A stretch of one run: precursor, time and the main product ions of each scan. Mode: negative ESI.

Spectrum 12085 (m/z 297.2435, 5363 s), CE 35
dominant (above 30% of base peak) | 279.272
intermediate (5-30%) | 183.118; 195.114; 199.196; 223.263; 235.224; 237.233; 251.176
minor (below 5%) | 197.200; 209.102; 211.232; 239.168; 261.261; 261.945; 277.310; 280.234

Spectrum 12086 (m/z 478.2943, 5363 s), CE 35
dominant (above 30% of base peak) | 281.309

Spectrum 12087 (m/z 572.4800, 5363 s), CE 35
dominant (above 30% of base peak) | 485.257; 498.869; 529.105; 534.154; 536.323
intermediate (5-30%) | 288.886; 317.259; 338.218; 352.409; 356.871; 483.446; 496.155; 500.423; 511.671; 514.476; 522.176; 526.220; 554.201

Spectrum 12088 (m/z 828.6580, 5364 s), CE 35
dominant (above 30% of base peak) | 782.631
intermediate (5-30%) | 392.448; 550.066; 760.750; 768.192; 784.602
minor (below 5%) | 297.076; 412.452; 497.296; 564.318; 601.165; 620.677; 660.680; 741.624; 790.006; 810.284

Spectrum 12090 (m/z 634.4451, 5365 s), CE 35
dominant (above 30% of base peak) | 199.222; 452.334
intermediate (5-30%) | 227.285
minor (below 5%) | 396.193; 424.471; 434.521; 589.914; 615.997

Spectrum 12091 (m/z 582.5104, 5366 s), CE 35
dominant (above 30% of base peak) | 536.571
intermediate (5-30%) | 522.389
minor (below 5%) | 545.536; 546.304

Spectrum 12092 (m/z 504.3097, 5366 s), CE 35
dominant (above 30% of base peak) | 279.248; 307.376
intermediate (5-30%) | 468.239
minor (below 5%) | 224.199; 469.179

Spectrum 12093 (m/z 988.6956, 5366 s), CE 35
dominant (above 30% of base peak) | 480.422; 813.823; 872.531; 903.382; 908.248

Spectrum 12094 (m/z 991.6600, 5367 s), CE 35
dominant (above 30% of base peak) | 810.599; 945.583
intermediate (5-30%) | 524.231; 618.692; 635.640; 653.438; 660.500; 666.722; 681.140; 689.220; 713.283; 772.603; 798.460; 812.748; 835.614; 868.940; 906.656; 953.886

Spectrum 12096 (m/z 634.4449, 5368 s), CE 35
dominant (above 30% of base peak) | 199.188; 452.290
intermediate (5-30%) | 227.213
minor (below 5%) | 396.116

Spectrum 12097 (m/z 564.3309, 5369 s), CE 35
dominant (above 30% of base peak) | 504.365

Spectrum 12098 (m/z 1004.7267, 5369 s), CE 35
dominant (above 30% of base peak) | 365.399; 646.525; 844.555; 946.365; 968.963
intermediate (5-30%) | 539.422; 785.255

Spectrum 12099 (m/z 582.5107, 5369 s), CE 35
dominant (above 30% of base peak) | 536.516
intermediate (5-30%) | 522.438
minor (below 5%) | 453.456; 546.555

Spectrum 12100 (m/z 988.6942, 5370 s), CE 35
dominant (above 30% of base peak) | 674.188; 888.600; 936.000
intermediate (5-30%) | 442.473; 675.040; 840.112; 870.886; 881.038; 949.635

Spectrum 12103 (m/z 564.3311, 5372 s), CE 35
dominant (above 30% of base peak) | 504.366

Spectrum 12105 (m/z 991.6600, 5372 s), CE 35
dominant (above 30% of base peak) | 653.115; 945.327
intermediate (5-30%) | 326.967; 661.635; 689.212; 691.094; 803.729; 901.570; 917.697; 931.662; 933.809; 955.679; 973.455
minor (below 5%) | 697.279; 877.253

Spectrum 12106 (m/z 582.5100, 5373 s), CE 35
dominant (above 30% of base peak) | 536.590
intermediate (5-30%) | 522.390
minor (below 5%) | 546.181

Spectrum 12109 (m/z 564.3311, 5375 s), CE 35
dominant (above 30% of base peak) | 504.340

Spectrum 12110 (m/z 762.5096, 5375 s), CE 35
dominant (above 30% of base peak) | 279.329; 303.268
intermediate (5-30%) | 259.320; 329.398; 476.388; 500.427; 526.463; 701.706
minor (below 5%) | 253.296; 455.872; 458.499; 675.488; 694.409

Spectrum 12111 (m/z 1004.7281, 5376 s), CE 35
dominant (above 30% of base peak) | 473.024; 840.627; 849.357; 968.727; 970.744; 986.723

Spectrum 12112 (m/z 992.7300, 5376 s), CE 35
dominant (above 30% of base peak) | 638.277; 907.237; 946.360
intermediate (5-30%) | 634.561; 635.691; 636.407; 664.310; 690.342; 760.141; 841.951; 875.421; 956.354

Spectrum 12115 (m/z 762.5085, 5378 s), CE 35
dominant (above 30% of base peak) | 279.286; 303.348
intermediate (5-30%) | 253.172; 285.309; 305.307; 450.478; 476.471; 482.131; 500.202
minor (below 5%) | 484.459; 675.681; 694.893; 699.979; 701.724; 702.421; 726.398; 744.493; 745.788

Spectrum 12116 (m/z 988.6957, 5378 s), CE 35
dominant (above 30% of base peak) | 339.286; 628.085; 649.762; 656.621; 661.616; 690.087; 791.439; 825.672; 881.075; 928.678; 966.471
intermediate (5-30%) | 408.856; 699.813; 836.180; 920.086; 929.988; 951.833

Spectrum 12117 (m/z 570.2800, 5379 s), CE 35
dominant (above 30% of base peak) | 483.384
minor (below 5%) | 534.171

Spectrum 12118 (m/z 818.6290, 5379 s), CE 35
dominant (above 30% of base peak) | 782.584
intermediate (5-30%) | 298.367; 505.322; 620.580; 731.531; 760.893; 772.682; 780.328; 800.413; 801.682
minor (below 5%) | 309.233; 481.806; 553.417; 653.349; 713.671; 743.492; 758.522; 759.616

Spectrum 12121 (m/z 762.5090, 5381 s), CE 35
dominant (above 30% of base peak) | 279.303; 303.291
intermediate (5-30%) | 253.248; 450.310; 476.336; 500.413
minor (below 5%) | 496.567; 497.421; 542.110; 623.926; 702.655; 744.324

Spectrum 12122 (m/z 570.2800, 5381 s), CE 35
dominant (above 30% of base peak) | 483.297
intermediate (5-30%) | 534.115
minor (below 5%) | 465.094; 509.568; 524.634; 532.104

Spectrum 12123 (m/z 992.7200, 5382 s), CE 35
dominant (above 30% of base peak) | 946.286
intermediate (5-30%) | 578.169; 874.455; 878.738; 944.862; 964.198
minor (below 5%) | 600.494; 623.446; 866.257; 975.223

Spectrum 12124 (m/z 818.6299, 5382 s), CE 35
dominant (above 30% of base peak) | 782.530
intermediate (5-30%) | 488.493; 504.415; 620.680; 692.784; 731.422; 758.827; 772.124; 800.855
minor (below 5%) | 253.298; 294.364; 298.149; 355.140; 407.066; 574.486; 726.388; 734.311; 746.322

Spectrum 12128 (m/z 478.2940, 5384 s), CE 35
dominant (above 30% of base peak) | 281.288

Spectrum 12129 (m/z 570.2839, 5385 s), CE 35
dominant (above 30% of base peak) | 483.396
minor (below 5%) | 534.053

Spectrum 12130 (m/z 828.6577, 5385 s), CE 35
dominant (above 30% of base peak) | 782.497
intermediate (5-30%) | 792.447
minor (below 5%) | 527.360; 551.825; 580.405; 696.531; 742.104; 778.381

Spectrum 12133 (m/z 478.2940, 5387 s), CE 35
dominant (above 30% of base peak) | 281.300

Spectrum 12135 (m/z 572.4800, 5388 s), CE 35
dominant (above 30% of base peak) | 483.118; 484.281; 485.468; 529.149; 536.170
intermediate (5-30%) | 366.806; 399.473; 455.809; 472.068; 476.240; 492.551; 498.970; 504.354; 522.300; 528.497; 543.137; 546.718; 554.159

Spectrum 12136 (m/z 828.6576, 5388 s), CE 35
dominant (above 30% of base peak) | 782.514
intermediate (5-30%) | 810.782
minor (below 5%) | 326.182; 454.197; 688.640; 769.972; 770.695; 791.931

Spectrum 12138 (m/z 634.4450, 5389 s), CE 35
dominant (above 30% of base peak) | 199.131; 452.355
intermediate (5-30%) | 396.277; 616.494
minor (below 5%) | 378.290

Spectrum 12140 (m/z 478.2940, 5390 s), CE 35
dominant (above 30% of base peak) | 281.273

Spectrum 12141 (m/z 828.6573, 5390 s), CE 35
dominant (above 30% of base peak) | 782.514
intermediate (5-30%) | 741.133; 792.905; 810.553
minor (below 5%) | 419.930; 593.274; 660.306; 764.649; 767.674; 775.302; 778.540

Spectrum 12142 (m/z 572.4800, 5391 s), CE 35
dominant (above 30% of base peak) | 485.367
intermediate (5-30%) | 182.031; 210.202; 305.297; 440.677; 472.303; 483.346; 484.314; 522.372; 526.138; 527.685; 536.151; 555.609
minor (below 5%) | 247.013; 274.283; 319.147; 534.184; 554.514

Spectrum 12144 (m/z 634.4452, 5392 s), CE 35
dominant (above 30% of base peak) | 199.216; 255.235; 452.401
intermediate (5-30%) | 227.280; 434.364
minor (below 5%) | 396.386; 424.392; 598.328; 616.252

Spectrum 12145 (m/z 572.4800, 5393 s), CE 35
dominant (above 30% of base peak) | 485.524
intermediate (5-30%) | 305.316; 425.704; 483.224; 484.480; 497.681; 504.299; 522.569; 529.491; 534.175; 536.338; 537.094
minor (below 5%) | 288.103; 336.316; 463.878; 526.871; 528.439; 554.627

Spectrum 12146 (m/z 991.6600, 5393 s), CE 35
dominant (above 30% of base peak) | 380.002; 657.859; 689.333; 707.266; 945.141; 945.748
intermediate (5-30%) | 362.373; 379.212; 422.680; 480.269; 653.010; 667.678; 699.438; 784.926; 810.661; 893.957; 947.614; 973.682

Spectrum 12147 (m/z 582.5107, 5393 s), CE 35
dominant (above 30% of base peak) | 536.522
intermediate (5-30%) | 522.430
minor (below 5%) | 544.582

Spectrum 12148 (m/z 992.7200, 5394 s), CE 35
dominant (above 30% of base peak) | 946.309
intermediate (5-30%) | 429.393; 465.186; 663.404; 728.910; 871.731; 922.272; 932.472; 942.621; 956.533; 972.050; 973.863
minor (below 5%) | 423.715; 486.218; 623.245; 653.364; 710.773

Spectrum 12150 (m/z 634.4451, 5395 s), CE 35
dominant (above 30% of base peak) | 199.225; 452.362
intermediate (5-30%) | 227.166
minor (below 5%) | 378.431; 424.278; 434.477; 598.286

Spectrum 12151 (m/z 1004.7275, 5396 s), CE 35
dominant (above 30% of base peak) | 968.391
intermediate (5-30%) | 377.306; 837.637; 857.307; 888.373; 952.637

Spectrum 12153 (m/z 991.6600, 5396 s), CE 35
dominant (above 30% of base peak) | 945.236
intermediate (5-30%) | 689.482; 693.236; 811.653; 818.581; 906.807; 932.526; 934.047; 945.937; 951.625; 955.605
minor (below 5%) | 422.771; 496.977; 535.392; 810.755; 831.498; 923.538; 953.704

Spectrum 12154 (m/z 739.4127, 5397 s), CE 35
dominant (above 30% of base peak) | 693.418
intermediate (5-30%) | 397.176; 415.158
minor (below 5%) | 305.303; 326.169; 331.012; 480.197; 691.191

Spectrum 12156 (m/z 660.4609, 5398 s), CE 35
dominant (above 30% of base peak) | 199.121; 253.199; 478.350
intermediate (5-30%) | 227.075; 396.236; 450.334
minor (below 5%) | 417.357; 424.336; 460.481; 517.427; 624.245; 640.327; 642.235; 645.212

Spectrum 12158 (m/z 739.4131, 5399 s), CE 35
dominant (above 30% of base peak) | 693.345
intermediate (5-30%) | 397.160
minor (below 5%) | 415.275; 679.708; 721.420

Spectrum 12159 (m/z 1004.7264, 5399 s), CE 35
dominant (above 30% of base peak) | 380.082; 968.963; 986.051
intermediate (5-30%) | 476.188; 634.509; 824.494; 872.484; 916.828

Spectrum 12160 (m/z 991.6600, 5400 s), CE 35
dominant (above 30% of base peak) | 933.948; 945.158; 969.450
intermediate (5-30%) | 297.369; 368.744; 565.459; 653.052; 689.079; 803.388; 853.708; 945.764; 973.670
minor (below 5%) | 591.580; 725.677; 811.114; 845.119; 851.997; 881.000

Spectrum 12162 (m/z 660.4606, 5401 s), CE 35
dominant (above 30% of base peak) | 199.149; 281.298
intermediate (5-30%) | 227.188; 396.293; 478.365
minor (below 5%) | 374.991; 424.400; 642.272

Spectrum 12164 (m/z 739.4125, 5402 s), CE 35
dominant (above 30% of base peak) | 693.322
intermediate (5-30%) | 397.244; 692.679
minor (below 5%) | 703.009; 721.122

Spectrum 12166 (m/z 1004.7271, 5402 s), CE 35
dominant (above 30% of base peak) | 538.677; 943.155; 946.226; 953.914; 986.425
intermediate (5-30%) | 810.824

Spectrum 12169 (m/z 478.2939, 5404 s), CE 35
dominant (above 30% of base peak) | 281.298; 282.283

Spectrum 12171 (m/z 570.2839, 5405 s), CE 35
dominant (above 30% of base peak) | 483.387
minor (below 5%) | 465.296; 534.155

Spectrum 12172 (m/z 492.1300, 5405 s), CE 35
dominant (above 30% of base peak) | 454.222; 456.231
intermediate (5-30%) | 455.279
minor (below 5%) | 281.322; 457.312; 473.564

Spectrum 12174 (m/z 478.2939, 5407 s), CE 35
dominant (above 30% of base peak) | 281.289; 282.293

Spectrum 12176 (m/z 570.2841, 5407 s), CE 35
dominant (above 30% of base peak) | 483.378
intermediate (5-30%) | 534.218
minor (below 5%) | 465.311; 532.164; 551.728

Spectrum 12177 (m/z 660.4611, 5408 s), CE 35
dominant (above 30% of base peak) | 199.140; 253.261; 281.296
intermediate (5-30%) | 200.180; 227.135; 254.312; 396.216; 478.417; 479.378
minor (below 5%) | 378.160; 425.484

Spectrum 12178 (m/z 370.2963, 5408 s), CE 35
dominant (above 30% of base peak) | 115.934; 352.329
intermediate (5-30%) | 308.359; 324.373; 326.381; 351.413
minor (below 5%) | 134.044; 164.052; 181.228; 239.079; 276.287; 302.276; 312.139; 327.268; 353.249

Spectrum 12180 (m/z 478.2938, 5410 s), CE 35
dominant (above 30% of base peak) | 281.294; 282.384
minor (below 5%) | 195.994

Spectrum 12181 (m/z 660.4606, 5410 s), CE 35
dominant (above 30% of base peak) | 199.125; 253.259; 281.291
intermediate (5-30%) | 200.174; 227.104; 254.298; 396.206; 478.435
minor (below 5%) | 424.284; 425.389; 450.281; 460.275; 479.460

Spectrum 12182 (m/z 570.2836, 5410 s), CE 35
dominant (above 30% of base peak) | 483.392
minor (below 5%) | 465.308; 534.215; 552.143

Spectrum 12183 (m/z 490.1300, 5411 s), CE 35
dominant (above 30% of base peak) | 454.188
minor (below 5%) | 452.384; 455.205

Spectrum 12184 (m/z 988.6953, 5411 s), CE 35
dominant (above 30% of base peak) | 420.299; 517.033; 708.609; 726.381; 903.562; 908.278; 949.829; 970.636
intermediate (5-30%) | 900.607; 949.021

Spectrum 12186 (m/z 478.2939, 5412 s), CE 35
dominant (above 30% of base peak) | 281.299

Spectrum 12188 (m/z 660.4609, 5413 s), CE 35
dominant (above 30% of base peak) | 199.117; 281.282
intermediate (5-30%) | 200.084; 227.173; 253.225; 254.194; 396.270; 424.394; 478.327; 479.264
minor (below 5%) | 228.288; 378.392; 450.457; 643.206

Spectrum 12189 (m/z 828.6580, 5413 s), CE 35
dominant (above 30% of base peak) | 782.591
intermediate (5-30%) | 615.241; 783.944; 790.124; 792.383
minor (below 5%) | 281.233; 394.980; 412.258; 478.554; 503.415; 732.488; 774.527; 785.091; 810.308; 811.801

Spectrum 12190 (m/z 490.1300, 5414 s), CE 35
dominant (above 30% of base peak) | 454.218
minor (below 5%) | 452.204; 455.315

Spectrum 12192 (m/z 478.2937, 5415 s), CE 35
dominant (above 30% of base peak) | 281.296

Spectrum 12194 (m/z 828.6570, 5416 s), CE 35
dominant (above 30% of base peak) | 782.561
intermediate (5-30%) | 344.988; 547.636; 620.714
minor (below 5%) | 282.284; 494.421; 503.855; 565.528; 589.139; 665.711; 694.538; 713.307; 740.145; 741.298; 754.568; 770.570; 783.235; 810.182

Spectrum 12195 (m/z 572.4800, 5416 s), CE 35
dominant (above 30% of base peak) | 485.355
intermediate (5-30%) | 308.001; 449.277; 467.653; 472.457; 484.401; 522.537; 526.385; 528.581; 536.406; 553.558
minor (below 5%) | 190.873; 289.135; 430.393; 441.031; 482.123; 491.441; 514.088

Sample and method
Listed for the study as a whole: food metagenome, blank sample
Mass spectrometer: LTQ-FT (Thermo Fisher Scientific)
Run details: food: Cheese (Parmesan); organism: food metagenome
Title: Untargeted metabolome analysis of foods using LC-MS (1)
